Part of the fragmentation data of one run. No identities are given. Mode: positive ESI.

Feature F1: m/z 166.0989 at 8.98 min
    108.903 (382)
    109.072 (503)
    124.085 (597)
    125.095 (751)
    135.092 (664)
    149.083 (999)
    155.140 (121)

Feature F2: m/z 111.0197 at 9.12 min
    110.071 (142)
    110.081 (168)
    111.069 (377)
    111.091 (999)

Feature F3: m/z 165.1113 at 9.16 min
    149.084 (177)
    165.111 (999)

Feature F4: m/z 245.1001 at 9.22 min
    158.959 (119)
    184.885 (47)
    216.140 (211)
    243.287 (219)
    245.101 (999)

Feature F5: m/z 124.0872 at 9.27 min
    123.064 (12)
    123.093 (105)
    123.962 (24)
    123.976 (21)
    124.037 (30)
    124.088 (999)
    124.135 (28)

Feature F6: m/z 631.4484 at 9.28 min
    112.052 (198)
    275.164 (159)
    295.074 (157)
    375.266 (166)
    412.215 (225)
    432.211 (166)
    438.832 (155)
    445.886 (208)
    522.789 (208)
    532.407 (153)
    560.613 (181)
    563.458 (999)
    564.465 (882)
    629.431 (159)

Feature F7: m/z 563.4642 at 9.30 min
    218.936 (130)
    311.311 (100)
    382.822 (70)
    384.830 (92)
    393.896 (122)
    399.891 (74)
    430.909 (96)
    438.344 (78)
    460.895 (144)
    503.080 (92)
    503.333 (91)
    561.323 (81)
    561.541 (82)
    563.462 (999)

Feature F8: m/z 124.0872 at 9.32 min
    105.953 (9)
    124.087 (999)

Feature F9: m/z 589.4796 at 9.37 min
    111.116 (63)
    264.265 (68)
    295.024 (87)
    309.324 (77)
    387.327 (88)
    436.808 (96)
    448.313 (75)
    467.417 (59)
    523.809 (59)
    544.700 (80)
    586.964 (68)
    587.068 (75)
    587.546 (325)
    589.482 (999)

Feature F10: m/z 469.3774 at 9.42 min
    82.938 (155)
    104.970 (225)
    172.113 (295)
    209.157 (138)
    228.113 (41)
    254.876 (169)
    280.896 (145)
    287.168 (525)
    296.301 (44)
    332.071 (44)
    467.404 (138)
    469.377 (999)

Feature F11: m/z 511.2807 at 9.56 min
    142.938 (999)
    160.949 (334)
    204.985 (272)
    208.963 (250)
    376.887 (180)
    445.019 (208)
    469.375 (550)
    469.513 (270)
    470.379 (188)
    471.390 (174)
    493.365 (152)
    494.422 (157)
    509.364 (191)
    509.435 (152)

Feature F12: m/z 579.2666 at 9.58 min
    142.938 (186)
    164.921 (999)
    165.171 (65)
    210.925 (125)
    240.921 (91)
    241.107 (66)
    308.904 (55)
    320.845 (73)
    481.357 (70)
    484.729 (52)
    511.281 (51)
    529.328 (51)
    531.247 (53)
    577.482 (491)

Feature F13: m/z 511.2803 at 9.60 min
    95.090 (44)
    142.939 (999)
    160.948 (57)
    208.964 (42)
    257.152 (32)
    283.274 (39)
    287.178 (42)
    300.890 (42)
    370.356 (41)
    469.380 (195)
    509.334 (35)
    509.543 (45)
    511.278 (119)

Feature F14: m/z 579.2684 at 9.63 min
    164.920 (999)
    166.916 (139)
    210.924 (329)
    238.883 (64)
    302.116 (60)
    311.318 (54)
    399.961 (81)
    444.869 (55)
    464.480 (52)
    466.861 (65)
    507.012 (67)
    530.330 (55)
    577.478 (216)
    577.546 (62)

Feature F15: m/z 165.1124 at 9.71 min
    106.064 (220)
    136.085 (179)
    165.109 (999)

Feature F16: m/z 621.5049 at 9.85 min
    173.153 (95)
    294.941 (116)
    300.284 (74)
    320.208 (74)
    346.825 (117)
    385.179 (86)
    526.848 (72)
    538.745 (72)
    561.445 (88)
    583.001 (89)
    612.344 (79)
    618.497 (70)
    619.526 (148)
    621.510 (999)

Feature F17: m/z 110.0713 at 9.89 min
    109.077 (999)
    110.052 (130)
    110.070 (861)
    110.178 (51)

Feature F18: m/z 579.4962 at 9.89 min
    164.923 (50)
    226.949 (40)
    322.874 (58)
    330.860 (62)
    376.884 (56)
    386.810 (62)
    417.886 (46)
    436.861 (56)
    441.147 (38)
    448.806 (48)
    450.828 (50)
    557.307 (56)
    563.463 (54)
    579.494 (999)

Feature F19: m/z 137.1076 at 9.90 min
    95.067 (385)
    137.109 (999)

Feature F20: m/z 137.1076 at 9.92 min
    136.085 (999)
    136.113 (304)
    137.083 (500)
    137.107 (917)

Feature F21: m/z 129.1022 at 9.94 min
    87.095 (231)
    129.103 (999)

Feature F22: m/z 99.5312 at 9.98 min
    79.018 (385)
    87.005 (47)
    88.023 (999)
    91.027 (42)
    97.029 (593)

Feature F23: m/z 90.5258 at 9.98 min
    79.018 (604)
    88.023 (999)

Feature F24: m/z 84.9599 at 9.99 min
    84.959 (999)

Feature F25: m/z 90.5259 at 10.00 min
    79.018 (561)
    88.024 (999)
    88.071 (81)
    89.020 (91)

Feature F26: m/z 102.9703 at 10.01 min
    79.019 (153)
    82.021 (77)
    84.960 (999)
    84.980 (78)
    88.023 (424)
    89.022 (39)
    91.027 (69)
    97.028 (476)
    99.026 (48)
    100.032 (56)
    102.971 (467)

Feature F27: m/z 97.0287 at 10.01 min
    95.013 (999)

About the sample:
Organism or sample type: Homo sapiens
Instrument: maXis
Sample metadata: material: facial skin swab; extract: ethanol-water 1:1; clinical group: healthy; method: C18 reverse phase, ESI positive, maXis
Project: Shiseido skin samples
MassIVE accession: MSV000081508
